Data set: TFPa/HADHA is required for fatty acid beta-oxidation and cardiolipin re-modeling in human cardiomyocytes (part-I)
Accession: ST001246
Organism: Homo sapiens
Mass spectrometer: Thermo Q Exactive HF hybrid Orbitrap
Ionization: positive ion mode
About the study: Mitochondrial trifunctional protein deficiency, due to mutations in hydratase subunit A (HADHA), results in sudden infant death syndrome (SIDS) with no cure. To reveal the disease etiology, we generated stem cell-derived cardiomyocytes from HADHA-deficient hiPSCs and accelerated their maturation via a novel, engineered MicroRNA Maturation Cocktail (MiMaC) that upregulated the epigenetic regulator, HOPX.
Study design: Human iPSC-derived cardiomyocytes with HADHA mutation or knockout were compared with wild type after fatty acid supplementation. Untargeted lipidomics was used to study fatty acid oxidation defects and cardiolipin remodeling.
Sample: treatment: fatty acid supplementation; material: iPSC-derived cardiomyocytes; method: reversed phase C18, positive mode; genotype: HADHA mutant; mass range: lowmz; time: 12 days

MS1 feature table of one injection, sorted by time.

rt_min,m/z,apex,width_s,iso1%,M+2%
11.53,1068.9898,2.6e5,4,57,-
11.53,130.1526,2.4e5,3,-,-
11.53,166.0975,2.1e5,3,-,-
11.54,413.2660,1.7e6,4,27,-
11.54,888.8379,1.5e6,7,66,-
11.54,867.7778,8.3e5,3,59,-
11.54,1015.8663,6.0e5,4,69,-
11.54,966.8848,4.6e5,6,63,17
11.54,216.9227,4.1e5,5,-,-
11.54,841.7626,3.3e5,3,66,-
11.54,577.5195,2.1e5,3,-,-
11.54,862.8224,2.6e6,4,60,-
11.54,130.1612,6.8e5,18,-,-
11.54,579.5346,3.4e5,8,-,-
11.54,214.0706,2.3e5,2,-,-
11.54,131.1650,2.1e5,4,-,-
11.55,836.8066,1.1e6,4,69,-
11.55,480.3954,3.0e5,5,-,-
11.57,1011.9143,2.6e6,6,-,-
11.57,1080.9891,2.7e5,2,-,-
11.57,447.3469,5.4e5,7,-,-
11.57,193.1952,5.4e5,4,-,-
11.57,1054.9735,5.2e5,5,65,-
11.57,795.7774,3.8e5,7,-,-
11.58,214.1018,8.9e5,3,-,-
11.58,214.1052,4.7e5,6,-,-
11.58,258.2297,4.0e5,4,-,-
11.59,135.1168,3.0e6,5,6,-
11.59,181.1707,2.4e6,5,12,-
11.59,181.1759,1.4e6,5,-,-
11.59,181.4215,1.3e6,5,-,-
11.59,1012.9172,1.1e6,6,-,-
11.59,285.2576,9.8e5,4,-,-
11.59,181.4266,7.9e5,5,-,-
11.59,745.6266,7.5e5,5,55,-
11.59,245.2264,7.1e5,4,-,-
11.59,271.2420,5.7e5,4,-,-
11.59,179.1794,5.1e5,3,-,-
11.59,737.6948,4.0e5,4,-,-
11.59,738.6996,3.6e5,5,-,-
11.59,148.1202,2.9e5,4,-,-
11.59,175.1481,3.0e6,5,-,-
11.59,386.3777,2.0e6,5,34,-
11.59,707.6709,1.8e6,5,50,-
11.59,287.2732,1.6e6,4,-,-
11.59,233.2264,1.3e6,5,16,-
11.59,273.2576,1.2e6,4,-,-
11.59,217.1949,1.1e6,5,-,-
11.59,229.1951,1.1e6,5,-,-
11.59,247.2421,9.7e5,4,-,-
11.59,301.2889,7.6e5,5,-,-
11.59,563.5399,6.7e5,3,38,-
11.59,241.1950,4.7e5,3,-,-
11.59,231.2106,2.2e5,4,-,-
11.59,165.1638,2.1e5,6,-,-
11.60,257.2263,2.4e6,5,-,-
11.60,203.1794,1.9e6,5,-,-
11.60,219.2107,1.7e6,4,12,-
11.60,313.2888,1.2e6,5,-,-
11.60,133.1011,1.1e6,4,-,-
11.60,176.1514,8.6e5,3,-,-
11.60,131.0855,5.1e5,2,-,-
11.60,151.0275,4.8e5,3,-,-
11.61,189.1637,1.6e6,5,-,-
11.61,205.1951,1.2e6,4,-,-
11.61,215.1794,1.1e6,4,-,-
11.61,367.4072,7.4e5,4,-,-
11.61,201.1638,6.7e5,4,-,-
11.61,163.1481,6.3e5,3,-,-
11.61,750.7110,5.4e5,4,-,-
11.62,149.1325,1.7e6,5,-,-
11.62,259.2420,1.5e6,5,-,-
11.62,725.6243,8.2e5,5,-,-
11.62,728.7100,7.9e5,4,-,-
11.62,371.3126,7.8e5,2,-,-
11.62,752.7238,7.2e5,2,-,-
11.62,751.7097,6.6e5,6,-,-
11.62,577.5190,5.6e5,2,-,-
11.62,367.3364,5.5e5,3,-,-
11.62,145.1012,5.3e5,3,-,-
11.62,159.1168,4.8e5,4,-,-
11.62,732.6615,4.6e5,5,-,-
11.62,808.7901,4.4e5,6,-,-
11.62,780.7587,4.2e5,5,-,-
11.62,261.2576,4.0e5,5,-,-
11.62,288.2763,2.6e5,4,-,-
11.62,181.6769,2.4e5,4,-,-
11.62,207.2108,2.3e5,3,-,-
11.62,1036.9258,2.1e6,7,-,-
11.62,847.8103,9.4e5,6,68,-
11.62,794.7747,6.8e5,4,-,-
11.62,299.2734,6.7e5,5,-,-
11.62,537.5242,6.0e5,2,-,-
11.62,258.0976,5.9e5,4,-,-
11.62,1038.9320,5.3e5,7,-,-
11.62,936.9232,4.8e5,3,-,-
11.63,304.2078,5.0e5,4,-,-
11.64,567.5622,3.4e5,4,-,-
11.65,934.9163,1.3e6,5,69,-
11.65,908.9000,6.3e5,4,53,-
11.65,843.7772,5.5e5,4,-,-
11.66,869.7930,1.8e6,6,71,22
11.66,1037.9291,1.1e6,8,-,-
11.66,940.8695,9.1e5,5,64,-
11.66,915.8569,7.5e5,5,-,-
11.66,776.7275,5.7e5,4,-,-
11.66,777.7308,4.8e5,4,-,-
11.66,949.9338,2.5e5,4,-,-
11.67,1062.9415,4.9e5,5,86,42
11.67,919.8082,2.4e5,3,-,-
11.67,895.8085,6.3e5,5,64,-
11.69,214.1461,2.2e5,3,-,-
11.70,149.0291,2.8e5,4,-,-
11.70,163.1328,3.2e6,10,-,-
11.70,230.1401,2.7e5,13,-,-
11.70,303.1471,2.5e5,3,-,-
11.71,214.1017,1.2e6,19,-,-
11.71,214.0316,2.1e5,5,-,-
11.72,216.9227,5.9e5,11,-,-
11.72,254.8238,2.1e5,3,-,-
11.72,916.8692,2.5e6,4,56,22
11.72,942.8849,2.1e6,6,61,24
11.72,324.2168,1.4e6,18,25,-
11.72,921.8248,1.0e6,4,69,27
11.72,947.8391,7.7e5,6,70,30
11.72,317.1147,5.1e5,21,-,-
11.72,226.9512,4.8e5,9,-,-
11.72,383.3672,4.7e5,4,42,-
11.72,480.3957,4.1e5,4,-,-
11.72,579.2925,4.1e5,4,-,-
11.72,1015.8660,3.9e5,7,-,-
11.72,436.3421,3.4e5,5,-,-
11.72,256.8206,2.8e5,3,-,-
11.72,247.1666,2.5e5,12,-,-
11.72,750.5586,2.3e5,4,-,-
11.72,339.2361,2.3e5,2,-,-
11.72,537.3946,2.3e5,3,-,-
11.72,1042.8843,2.2e5,4,-,-
11.72,218.9198,2.1e5,4,-,-
11.74,214.0692,3.1e5,5,-,-
11.76,968.9007,3.5e5,7,66,-
11.76,198.1767,2.3e5,3,-,-
11.77,214.1087,2.8e5,3,-,-
11.78,1071.0032,2.9e5,5,76,-
11.79,1044.9894,4.4e5,4,70,18
11.79,965.8508,1.8e6,6,70,26
11.79,939.8348,1.6e6,5,65,23
11.79,991.8664,1.2e6,6,80,25
11.79,1030.9740,7.4e5,5,88,30
11.79,1004.9576,6.8e5,5,74,31
11.79,1056.9895,4.3e5,5,101,35
11.79,1018.9727,3.5e5,5,101,19
11.80,1012.9256,2.0e6,8,-,-
11.80,913.8194,1.1e6,4,73,-
11.80,978.9421,6.0e5,4,62,-
11.80,992.9571,2.9e5,3,81,-
11.82,214.0311,2.3e5,4,-,-
11.83,1013.9289,1.4e6,9,-,-
11.83,1017.8821,5.6e5,7,-,-
11.83,890.8532,5.2e5,4,-,-
11.83,579.2925,3.5e5,5,-,-
11.83,436.3419,3.1e5,6,-,-
11.84,214.9522,2.1e5,4,-,-
11.84,1014.9320,4.9e5,10,-,-
11.84,864.8383,3.8e5,4,69,-
11.84,891.8559,3.5e5,4,-,-
11.84,895.8074,2.8e5,2,-,-
11.84,869.7914,2.2e5,2,-,-
11.87,1038.9417,1.5e6,7,75,34
11.87,1043.8979,3.9e5,5,82,39
11.87,1018.8846,3.0e5,4,-,-
11.87,1064.9559,4.8e5,4,82,-
11.89,214.1053,4.4e5,21,-,-
11.89,214.0329,2.3e5,6,-,-
11.89,892.8692,3.0e6,3,73,23
11.89,871.8088,1.5e6,3,56,20
11.89,918.8847,1.5e6,4,61,27
11.89,593.5866,1.2e6,3,32,-
11.89,897.8240,1.2e6,4,54,21
11.89,936.9321,7.8e5,3,66,25
11.89,565.5552,5.8e5,3,39,-
11.89,962.9475,4.9e5,3,74,-
11.89,663.4533,4.4e5,17,-,-
11.89,950.9462,4.2e5,3,41,-
11.89,923.8393,4.0e5,4,78,-
11.89,619.6022,3.3e5,3,47,-
11.89,976.9646,2.5e5,3,-,-
11.89,988.9646,2.5e5,2,60,-
11.89,974.9085,2.2e5,2,-,-
11.89,591.5708,2.1e5,3,-,-
11.90,149.0305,2.9e5,5,-,-
11.90,849.8265,2.4e5,3,70,-
11.91,230.1402,2.2e5,9,-,-
11.92,130.1533,3.2e5,7,-,-
11.92,214.1088,2.7e5,6,-,-
11.92,254.8238,2.2e5,3,-,-
11.92,752.7279,1.4e6,3,57,19
11.92,944.8999,7.4e5,6,67,24
11.92,149.0163,3.6e5,15,-,-
11.92,778.7434,2.7e5,2,51,-
11.92,1090.9669,2.2e5,7,-,-
11.93,757.6829,3.3e5,2,62,-
11.93,949.8541,2.5e5,6,-,-
11.94,970.9156,4.1e5,5,82,37
11.94,213.2309,2.1e5,8,-,-
11.95,303.1470,2.5e5,2,-,-
11.95,210.0583,2.4e5,10,-,-
11.95,852.8010,5.6e5,3,57,-
11.95,996.9306,2.5e5,4,-,-
11.97,214.1013,1.2e6,10,-,-
11.97,217.9691,2.2e5,9,-,-
11.97,993.8822,1.6e6,3,57,25
11.97,967.8661,1.2e6,3,67,-
11.97,1059.0050,7.7e5,3,99,27
11.97,1019.8966,5.9e5,3,73,14
11.97,1073.0194,5.7e5,3,59,-
11.97,1085.0196,2.8e5,4,74,-
11.97,515.4131,2.7e5,3,-,-
11.97,1022.9466,2.1e5,1,71,-
11.98,936.8953,1.9e6,2,62,22
11.98,1032.9887,6.9e5,3,86,30
11.98,1041.9597,6.8e5,6,-,-
11.98,269.2262,6.0e5,8,-,-
11.98,1047.0039,5.0e5,3,64,-
11.98,941.8506,3.1e5,2,68,-
11.98,856.7895,2.9e5,3,-,-
11.98,997.9347,2.4e5,3,-,-
11.99,132.1383,1.1e6,55,-,-
11.99,1006.9730,2.6e5,2,-,-
12.01,149.0192,8.1e5,2,-,-
12.02,1040.9570,8.8e5,5,-,-
12.02,972.9313,4.5e5,3,-,-
12.02,951.8691,3.6e5,3,-,-
12.02,149.0165,3.5e5,9,-,-
12.02,1068.9644,3.1e5,6,-,-
12.02,1016.9953,2.1e5,2,-,-
12.03,647.6334,2.2e5,2,-,-
12.04,129.1022,5.9e5,7,-,-
12.04,880.8323,3.9e5,3,65,-
12.04,920.9003,1.2e6,3,56,21
12.04,946.9158,1.1e6,3,69,-
12.04,973.9334,3.2e5,3,-,-
12.04,925.8544,2.7e5,3,65,-
12.04,1118.9847,2.3e5,5,92,-
12.05,130.1620,7.4e5,3,-,-
12.05,1092.9693,5.0e5,7,-,-
12.05,894.8848,4.9e5,2,67,-
12.05,998.9460,2.6e5,5,-,-
12.05,1071.9090,2.4e5,3,-,-
12.05,1195.1220,2.3e5,1,74,-
12.06,135.0838,6.5e5,33,9,-
12.07,1093.9731,4.3e5,8,-,-
12.07,130.1647,3.8e5,3,-,-
12.07,210.3131,2.2e5,11,-,-
12.08,1016.9571,1.2e6,3,77,34
12.08,1042.9717,4.8e5,4,83,18
12.08,780.7593,2.9e5,2,73,-
12.08,1021.9116,2.2e5,2,-,-
12.09,1066.9574,8.5e5,9,80,-
12.09,160.0227,5.6e5,16,-,-
12.09,369.3515,2.3e6,3,29,-
12.09,990.9420,1.9e6,3,76,28
12.09,964.9259,8.9e5,3,55,21
12.09,793.6851,3.4e5,4,47,-
12.09,1061.0196,2.3e5,2,-,-
12.09,884.8208,2.3e5,2,64,-
12.10,130.1623,8.2e5,2,-,-
12.10,995.8966,2.5e5,2,-,-
12.11,974.9457,3.6e5,3,-,-
12.13,214.0800,1.4e6,34,-,-
12.13,216.0944,9.8e5,70,-,-
12.13,214.0705,3.9e5,13,-,-
12.13,138.0913,2.4e5,5,-,-
12.13,217.9700,2.3e5,8,-,-
12.13,492.4045,3.0e6,52,-,-
12.13,206.0893,2.4e6,61,3,-
12.13,948.9315,7.1e5,2,63,-
12.13,121.0284,6.6e5,51,-,-
12.13,432.2379,4.2e5,19,-,-
12.13,130.1533,3.6e5,6,-,-
12.13,922.9160,2.6e5,2,-,-
12.13,975.9496,2.4e5,3,-,-
12.13,158.1539,2.4e5,14,-,-
12.13,506.4208,2.4e5,2,-,-
12.13,224.2007,2.2e5,9,-,-
12.13,217.9680,2.2e5,18,-,-
12.14,1094.9824,7.0e5,4,64,-
12.14,532.4392,5.1e5,50,-,-
12.14,750.5577,3.3e5,5,-,-
12.14,1121.9997,2.9e5,3,-,-
12.14,1071.0018,2.8e5,3,-,-
12.14,450.3578,2.8e5,7,-,-
12.14,923.9178,2.6e5,1,-,-
12.15,1044.9872,3.2e5,2,-,-
12.15,1120.9958,2.6e5,3,-,-
12.15,177.1639,2.3e5,3,-,-
12.16,371.3155,2.5e5,3,-,-
12.16,214.1455,2.3e5,11,-,-
12.16,1018.9724,3.6e5,2,57,-
12.16,992.9573,2.9e5,2,-,-
12.18,214.1010,1.1e6,6,-,-
12.18,130.1615,8.6e5,4,-,-
12.18,256.8206,2.8e5,14,-,-
12.19,131.1562,2.9e5,28,-,-
12.19,370.3548,2.6e5,3,-,-
12.20,338.3415,5.3e5,46,-,-
12.20,502.3162,3.5e5,11,-,-
12.20,663.4531,3.1e5,9,-,-
12.22,214.0775,1.5e6,107,-,-
12.22,135.0837,6.7e5,6,-,-
12.22,149.0164,5.0e5,11,-,-
12.22,315.2102,2.4e5,7,-,-
12.23,142.9964,2.3e5,2,-,-
12.25,214.0663,2.7e5,4,-,-
12.25,533.4425,2.2e5,3,-,-
12.25,506.4205,2.1e5,3,-,-
12.26,233.1122,5.8e5,35,-,-
12.26,279.1358,2.8e5,11,-,-
12.26,214.1477,2.5e5,8,-,-
12.27,281.1649,1.7e6,61,-,-
12.27,279.1448,5.6e5,48,-,-
12.27,214.1086,3.0e5,10,-,-
12.28,191.0702,3.1e6,18,12,-
12.28,167.0339,1.3e6,36,-,-
12.28,213.1909,9.1e5,44,-,-
12.28,480.3955,4.6e5,34,-,-
12.28,279.1822,2.5e5,15,-,-
12.28,881.8342,2.3e5,13,-,-
12.28,211.1936,2.5e6,39,-,-
12.28,279.1735,5.7e5,18,-,-
12.28,149.0312,3.9e5,5,-,-
12.28,602.5172,2.3e5,3,-,-
12.29,371.2402,2.5e5,7,-,-
12.30,367.3356,8.9e5,3,37,-
12.30,419.3153,3.8e5,16,-,-
12.30,1042.9876,3.7e5,2,59,-
12.31,214.1053,5.0e5,20,-,-
12.32,163.1328,3.3e6,5,-,-
12.32,149.0171,5.5e5,12,-,-
12.33,279.1410,7.4e5,59,-,-
12.33,415.2114,3.4e5,29,22,-
12.34,1027.9777,2.8e6,3,80,39
12.34,1049.9595,2.6e6,3,78,31
12.34,659.6336,2.5e6,3,48,16
12.34,1129.0977,1.3e6,3,77,35
12.34,1072.0167,3.7e5,3,74,28
12.34,243.2108,3.6e5,2,-,-
12.34,161.1323,3.3e5,2,-,-
12.34,1087.0458,2.3e5,2,-,-
12.35,1101.0672,4.0e5,3,70,-
12.35,142.0040,3.1e5,16,-,-
12.35,214.9523,2.8e5,4,-,-
12.36,214.1458,3.2e5,9,-,-
12.36,824.7699,2.4e5,4,-,-
12.37,880.8316,3.7e5,2,-,-
12.38,195.1227,2.9e5,8,-,-
12.38,214.1013,1.2e6,2,-,-
12.38,135.0837,6.5e5,9,-,-
12.38,214.1088,3.2e5,5,-,-
12.38,214.0321,2.2e5,3,-,-
12.38,198.8623,2.2e5,2,-,-
12.40,130.1532,4.0e5,9,-,-
12.40,159.0303,8.7e5,67,-,-
12.41,227.2063,7.0e5,36,-,-
12.42,214.0739,7.0e5,17,-,-
12.42,130.1516,2.3e5,5,-,-
12.43,219.0475,8.4e5,68,-,-
12.44,393.2902,8.0e5,49,-,-
12.44,852.8007,5.3e5,18,56,-
12.44,450.3577,3.1e5,20,-,-
12.44,213.2320,3.0e5,5,-,-
12.45,214.1015,1.2e6,15,-,-
12.45,210.3120,2.1e5,5,-,-
12.46,381.2829,1.6e6,52,17,-
12.47,352.2482,2.0e6,54,-,-
12.47,493.4081,9.1e5,48,-,-
12.47,210.0840,5.4e5,13,-,-
12.47,218.0844,3.3e5,5,-,-
12.47,750.5576,2.8e5,14,29,-
12.47,279.1822,2.7e5,10,-,-
12.47,465.3768,2.3e5,2,-,-
12.47,129.1022,6.5e5,25,-,-
12.47,239.2245,5.4e5,37,-,-
12.48,135.0837,6.3e5,2,-,-
12.49,357.1471,2.2e5,3,-,-
12.49,149.0337,2.1e5,7,-,-
12.51,130.1615,8.2e5,2,-,-
12.51,301.1944,4.3e5,31,-,-
12.52,279.1771,6.9e5,46,-,-
12.52,279.1734,5.6e5,18,-,-
12.52,368.2700,5.0e5,39,-,-
12.52,214.1087,3.3e5,18,-,-
12.52,465.3764,2.5e5,5,-,-
12.52,213.2291,2.4e5,9,-,-
12.55,214.9529,2.8e5,5,-,-
12.55,370.3550,2.2e5,2,-,-
12.55,214.0800,1.4e6,23,-,-
12.55,369.3515,5.1e5,4,-,-
12.56,279.1358,2.9e5,19,-,-
12.57,159.0110,1.8e6,63,10,-
